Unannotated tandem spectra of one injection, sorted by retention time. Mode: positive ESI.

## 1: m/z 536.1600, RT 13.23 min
Ion m/z	INTENSITY
73.047	21
91.058	5
149.044	43
150.044	2
167.055	22
221.084	8
223.063	8
225.042	5
227.021	1
239.094	8
281.050	44
282.051	6
283.029	3
299.061	100
300.061	13
324.985	1
326.965	3
341.017	4
344.974	22
345.975	4
359.027	9
360.028	2
415.036	9
416.037	2

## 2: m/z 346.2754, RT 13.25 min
Ion m/z	INTENSITY
75.027	100
76.026	3
76.030	1
93.037	31
117.073	26
230.210	5
242.229	6
260.240	2
286.186	1
286.219	46
287.221	8
304.229	74
305.231	10

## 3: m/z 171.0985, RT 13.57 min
Ion m/z	INTENSITY
69.070	5
72.045	9
89.071	13
90.020	6
97.957	4
171.098	100

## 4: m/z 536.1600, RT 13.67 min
Ion m/z	INTENSITY
58.916	1
73.047	16
91.058	7
148.892	1
149.044	41
167.055	21
168.057	1
199.181	1
221.083	8
223.063	9
225.044	4
239.093	8
266.999	1
281.050	48
282.051	6
283.031	2
299.061	100
300.061	12
326.966	5
341.018	2
344.974	20
345.974	2
359.026	10
401.378	1
415.035	11
416.037	2
430.827	1
459.900	1

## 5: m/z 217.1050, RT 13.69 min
Ion m/z	INTENSITY
111.044	6
115.128	4
148.808	4
155.070	14
173.080	14
217.104	100

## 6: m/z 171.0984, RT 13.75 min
Ion m/z	INTENSITY
54.062	5
58.918	4
59.924	5
69.070	6
72.045	6
72.917	8
76.012	6
89.071	11
153.091	9
171.099	100

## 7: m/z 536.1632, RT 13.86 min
Ion m/z	INTENSITY
59.064	2
73.047	22
91.058	5
135.988	3
141.014	2
149.045	40
149.863	3
167.055	24
221.083	10
225.042	4
239.095	5
281.050	47
282.049	5
299.060	100
300.062	21
344.974	24
345.976	5
359.024	6
374.315	4
484.802	4
487.653	3

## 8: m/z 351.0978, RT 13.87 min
Ion m/z	INTENSITY
72.934	6
74.097	17
142.939	33
283.094	100
314.168	7
340.888	7

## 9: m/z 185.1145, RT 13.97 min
Ion m/z	INTENSITY
69.045	46
75.026	55
93.037	20
93.070	1
107.086	2
121.101	2
139.112	1
143.063	100
144.065	5
167.099	71
168.101	2
169.079	7
185.111	47

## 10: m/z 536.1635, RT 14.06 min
Ion m/z	INTENSITY
61.084	2
73.047	17
91.058	6
113.006	3
128.012	2
149.045	54
160.193	3
167.055	23
180.792	2
221.084	15
223.063	6
225.042	4
233.983	3
239.094	6
281.050	44
282.050	4
299.060	100
300.062	16
313.288	3
344.975	22
345.976	10
359.027	14
369.248	3
415.038	12
440.829	3
472.426	4

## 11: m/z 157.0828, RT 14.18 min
Ion m/z	INTENSITY
56.923	2
56.965	2
69.070	3
74.938	18
86.036	2
92.949	3
95.086	3
97.065	4
102.091	4
115.964	71
133.974	5
150.876	2
157.083	100

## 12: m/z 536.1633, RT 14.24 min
Ion m/z	INTENSITY
73.047	24
145.032	5
149.045	35
167.056	22
197.063	5
221.084	6
239.095	5
281.051	39
299.060	100
344.976	22
359.028	7
369.851	7
419.178	6
431.338	6
466.733	8

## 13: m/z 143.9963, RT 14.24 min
Ion m/z	INTENSITY
56.965	14
61.008	8
62.930	2
70.013	43
79.018	100
80.016	2
81.015	3
84.960	36
88.023	45
89.022	2
97.028	3
100.112	4
102.955	1
102.970	2
103.956	7
120.965	2
121.966	5
122.020	2

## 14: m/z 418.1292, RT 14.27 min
Ion m/z	INTENSITY
51.966	2
74.938	3
98.974	2
113.930	2
115.964	100
127.965	2
128.001	19
131.000	3
133.974	4
140.000	4
140.996	3
145.016	5
151.172	2
154.016	3
155.995	22
156.199	3
172.942	2
183.031	3
183.067	23
195.920	23
196.065	3
213.078	11
213.931	85
214.916	3
231.942	15
261.174	3
295.087	4
313.098	9

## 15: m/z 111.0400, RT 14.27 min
Ion m/z	INTENSITY
56.965	85
70.013	28
70.016	4
79.018	100
87.085	4
88.005	67
88.024	42
89.002	7
97.010	52
98.007	10
106.015	5

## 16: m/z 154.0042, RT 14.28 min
Ion m/z	INTENSITY
56.965	6
68.943	14
71.941	60
71.952	100
72.938	12
79.997	12
82.018	5
89.002	79
90.001	25
91.023	10
95.086	4
98.007	48
98.018	13
99.006	10
100.957	5
101.011	73
109.101	15
110.017	19
112.046	4
112.967	91
112.979	12
113.963	44
114.092	6
117.959	78
119.957	20
135.969	37
137.968	11
140.975	15

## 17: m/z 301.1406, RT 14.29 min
Ion m/z	INTENSITY
51.063	5
84.960	11
129.067	7
148.808	8
190.915	14
208.925	12
214.918	11
218.911	100
219.897	13
236.921	94
236.944	9
237.908	32
254.931	34
286.284	9
301.138	11

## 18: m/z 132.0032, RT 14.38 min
Ion m/z	INTENSITY
56.965	2
60.045	2
72.938	35
73.065	3
74.938	2
78.999	5
79.018	4
79.997	2
88.005	100
89.002	41
90.948	9
91.054	1
97.010	50
97.953	1
98.007	18
98.962	6
100.015	5
100.957	2
101.011	2
106.015	3
113.964	32
114.966	1
115.964	89
116.973	4
117.959	34
118.967	1

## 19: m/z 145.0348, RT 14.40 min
Ion m/z	INTENSITY
62.929	3
67.935	2
78.997	4
81.015	4
84.960	4
85.946	5
90.020	2
97.008	4
100.112	23
103.956	14
104.009	30
108.961	1
121.966	10
122.019	100
126.972	11

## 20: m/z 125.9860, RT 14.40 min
Ion m/z	INTENSITY
50.007	2
56.965	8
67.935	15
79.055	4
81.070	8
82.930	3
84.938	8
84.960	100
85.946	5
102.948	4
108.961	6
109.101	5
113.932	3

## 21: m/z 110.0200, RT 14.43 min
Ion m/z	INTENSITY
56.965	7
69.070	1
70.013	5
71.941	1
72.938	19
74.998	1
77.999	11
79.018	10
87.004	100
88.004	14
88.023	4
89.002	1
90.948	9
96.009	10
97.010	6
98.962	1

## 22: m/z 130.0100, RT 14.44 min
Ion m/z	INTENSITY
69.070	1
70.942	2
72.938	5
73.065	1
77.999	5
78.997	2
84.081	1
86.007	3
87.004	42
88.004	5
88.076	1
89.060	2
96.010	5
97.009	3
111.968	8
112.967	5
113.964	100
114.966	1
115.964	4
126.972	1

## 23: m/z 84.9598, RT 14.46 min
Ion m/z	INTENSITY
56.965	100
65.039	21
67.017	37
67.055	33
84.960	85

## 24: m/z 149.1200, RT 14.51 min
Ion m/z	INTENSITY
59.050	39
65.039	9
72.938	6
73.065	100
87.044	5
89.940	35
93.034	7
99.004	5
104.009	5
105.032	4
105.039	8
107.950	7
111.044	4
113.964	15
121.028	90
122.019	26
122.031	4
130.966	48
132.003	29

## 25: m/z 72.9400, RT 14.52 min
Ion m/z	INTENSITY
56.050	96
68.457	100

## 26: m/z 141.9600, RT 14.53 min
Ion m/z	INTENSITY
51.029	2
56.943	16
59.931	3
60.045	2
72.938	26
72.941	3
78.997	5
79.018	5
83.086	4
85.076	3
90.948	4
95.086	5
97.065	4
97.102	5
98.961	4
100.957	13
101.922	3
102.013	21
113.964	100
118.943	3
118.967	23
120.023	30
125.095	3
127.972	5
131.974	15

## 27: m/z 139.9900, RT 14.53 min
Ion m/z	INTENSITY
56.965	21
57.935	17
67.055	3
67.935	17
69.070	9
70.942	3
79.055	3
81.070	10
82.014	4
83.050	21
85.076	2
85.946	9
93.070	11
95.049	2
95.086	20
97.065	6
98.961	94
99.080	2
100.024	6
108.961	15
111.968	13
113.964	9
116.972	100
117.980	2
121.101	8
123.080	3
126.972	88
139.988	13

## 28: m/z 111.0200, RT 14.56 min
Ion m/z	INTENSITY
56.965	69
57.935	1
61.008	4
67.055	2
69.070	21
70.013	40
70.942	5
72.938	9
73.938	2
77.999	1
79.018	100
83.050	2
83.086	2
87.004	22
88.004	93
88.023	41
89.002	18
90.948	2
91.023	1
91.054	2
93.070	5
96.009	1
97.010	52
97.954	1
98.007	9
98.961	9
99.014	1
106.015	1

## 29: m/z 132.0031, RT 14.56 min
Ion m/z	INTENSITY
60.045	3
72.938	100
73.065	3
73.938	2
78.999	2
88.005	50
89.002	20
90.948	28
97.010	23
98.007	10
98.961	2
100.014	2
105.070	2
113.964	82
114.966	2
115.964	41
116.972	2
117.959	16

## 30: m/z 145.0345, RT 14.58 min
Ion m/z	INTENSITY
62.929	2
67.935	2
78.997	5
81.070	2
84.960	4
85.946	5
85.963	1
97.008	2
100.112	12
103.956	11
104.009	32
108.961	2
121.966	6
122.019	100
123.023	2
126.972	10

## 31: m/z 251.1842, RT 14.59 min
Ion m/z	INTENSITY
59.050	25
72.915	3
72.937	2
84.960	3
98.985	6
101.060	6
113.963	3
120.057	11
130.966	10
141.959	3
148.975	3
149.023	100
177.055	3
189.909	3
192.939	4
194.941	14
205.016	3
210.950	15
212.950	5
214.918	3
223.130	3
228.923	12
233.190	5

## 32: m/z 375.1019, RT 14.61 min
Ion m/z	INTENSITY
72.909	2
72.937	3
86.096	2
107.921	2
113.964	100
131.974	10
148.924	2
193.921	14
211.024	2
211.930	22
231.104	15
236.879	2
249.114	5
288.840	3
306.847	2

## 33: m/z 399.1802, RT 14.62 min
Ion m/z	INTENSITY
57.070	3
60.935	4
93.105	4
136.833	5
136.922	9
154.932	38
172.942	41
190.953	10
255.211	6
265.122	5
266.329	6
295.088	45
305.988	5
313.097	100
324.169	5
326.128	4
331.110	30
353.177	10

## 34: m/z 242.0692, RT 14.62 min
Ion m/z	INTENSITY
69.070	4
70.880	5
72.938	5
84.960	10
105.122	4
113.061	5
113.964	28
118.943	8
125.095	5
141.958	100
149.110	5
155.002	9
155.974	6
159.945	7
159.969	30
161.012	7
177.956	33
179.002	8
197.011	9

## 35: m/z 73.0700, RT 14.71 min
Ion m/z	INTENSITY
50.636	35
55.055	100
56.050	96
59.559	38
60.260	59
61.582	37

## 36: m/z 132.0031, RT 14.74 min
Ion m/z	INTENSITY
60.045	4
72.938	100
73.065	6
73.938	1
79.000	1
79.018	2
86.060	1
88.005	39
89.002	19
90.948	27
91.054	1
97.010	20
98.007	10
98.962	3
100.014	2
105.070	2
113.964	83
114.966	1
115.964	36
116.972	2
117.959	12

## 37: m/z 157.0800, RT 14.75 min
Ion m/z	INTENSITY
55.055	4
56.965	33
69.070	14
70.942	4
72.938	4
74.938	22
78.997	36
81.070	2
93.070	11
95.086	4
97.008	17
97.065	11
97.101	4
97.954	2
97.992	4
98.975	3
102.092	4
106.992	73
111.080	3
111.968	26
113.964	10
115.964	100
121.101	6
125.002	24
133.975	5
139.075	3
139.111	5
157.083	77

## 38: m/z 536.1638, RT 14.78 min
Ion m/z	INTENSITY
70.012	5
73.047	20
126.021	5
149.044	43
167.055	26
221.083	7
223.064	7
281.052	48
299.061	100
344.976	12
359.028	8
415.034	8

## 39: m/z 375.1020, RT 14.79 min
Ion m/z	INTENSITY
54.035	2
70.065	4
72.938	4
73.047	3
76.884	3
113.964	100
114.955	3
131.974	6
136.934	3
148.953	4
157.083	3
193.920	16
211.931	26
231.104	17
249.115	5
288.840	5

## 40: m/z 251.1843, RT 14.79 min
Ion m/z	INTENSITY
56.944	2
57.070	3
59.050	29
79.055	3
84.960	3
86.052	2
88.076	3
90.086	3
95.085	2
98.984	5
101.060	12
120.057	9
130.966	5
149.023	100
150.026	3
150.972	2
177.054	5
179.930	3
194.941	17
210.951	4
228.921	5
233.190	4

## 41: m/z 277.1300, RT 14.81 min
Ion m/z	INTENSITY
87.008	1
105.018	5
111.008	2
114.091	6
115.039	16
129.018	18
133.049	10
139.002	4
143.859	1
148.806	1
157.014	1
157.049	100
158.053	6
171.137	1
173.870	5
179.881	1
185.044	2
191.880	2
197.890	6
212.947	1
213.920	9
215.901	1
223.869	4
231.933	1
235.870	11
236.875	1
253.880	26
254.882	1

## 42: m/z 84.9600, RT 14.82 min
Ion m/z	INTENSITY
56.965	98
67.017	80
84.960	100

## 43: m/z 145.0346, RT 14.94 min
Ion m/z	INTENSITY
67.935	1
78.997	5
81.070	1
84.960	5
85.946	3
89.060	1
97.007	2
100.112	11
103.956	6
104.009	30
113.964	2
114.092	1
121.966	3
122.019	100
126.972	7
128.019	1
135.101	2
141.958	4

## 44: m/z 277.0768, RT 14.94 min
Ion m/z	INTENSITY
87.008	4
105.018	10
111.008	5
114.091	7
115.039	23
129.018	23
133.049	17
139.003	6
157.049	100
158.053	5
169.931	1
171.138	1
173.870	6
191.880	3
197.891	8
207.032	2
213.922	11
223.870	7
235.869	11
236.874	1
241.883	1
253.880	26
254.883	1

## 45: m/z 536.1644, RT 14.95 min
Ion m/z	INTENSITY
66.996	6
73.047	10
94.969	5
106.976	7
121.853	7
137.070	6
137.085	6
149.045	38
162.027	6
167.054	25
221.085	11
223.063	6
281.051	43
299.061	100
300.061	10
344.975	25
478.394	8

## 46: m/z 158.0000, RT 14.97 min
Ion m/z	INTENSITY
55.935	32
56.965	5
69.070	9
72.937	11
78.997	64
83.050	6
90.948	6
96.961	24
97.008	25
97.065	6
102.092	11
106.992	100
107.950	8
111.968	34
114.972	13
117.935	6
117.959	13
119.844	6
121.101	7
125.002	16
128.951	30
135.945	8

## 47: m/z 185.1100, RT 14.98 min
Ion m/z	INTENSITY
69.045	5
75.027	5
84.960	100
93.037	2
93.070	5
98.962	6
99.969	23
102.971	8
107.086	7
109.101	3
113.964	5
114.957	8
115.964	9
116.972	6
117.980	32
121.101	3
123.117	3
125.986	29
127.975	2
133.102	3
139.987	5
143.063	12
143.959	12
143.996	8
149.132	3
161.970	6
167.100	5
167.143	3

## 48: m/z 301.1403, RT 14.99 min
Ion m/z	INTENSITY
72.917	8
72.979	5
100.956	6
151.846	6
171.788	6
208.883	9
218.867	9
218.938	8
219.898	42
220.159	8
224.897	8
236.878	41
236.951	8
237.908	67
245.077	7
254.888	26
301.139	100

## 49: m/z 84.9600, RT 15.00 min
Ion m/z	INTENSITY
56.965	100
64.069	22
67.017	38
67.055	20
84.960	48

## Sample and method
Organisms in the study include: Bacteria, Fungi
MS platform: Q Exactive Plus
Preparation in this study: Swabs preserved in 50% ethanol; HPLC-MS/MS on Q Exactive, XBridge BEH Shield RP18 column, water/acetonitrile with 0.1% formic acid, positive mode, HCD MS2; Compound Discoverer processing.
Sample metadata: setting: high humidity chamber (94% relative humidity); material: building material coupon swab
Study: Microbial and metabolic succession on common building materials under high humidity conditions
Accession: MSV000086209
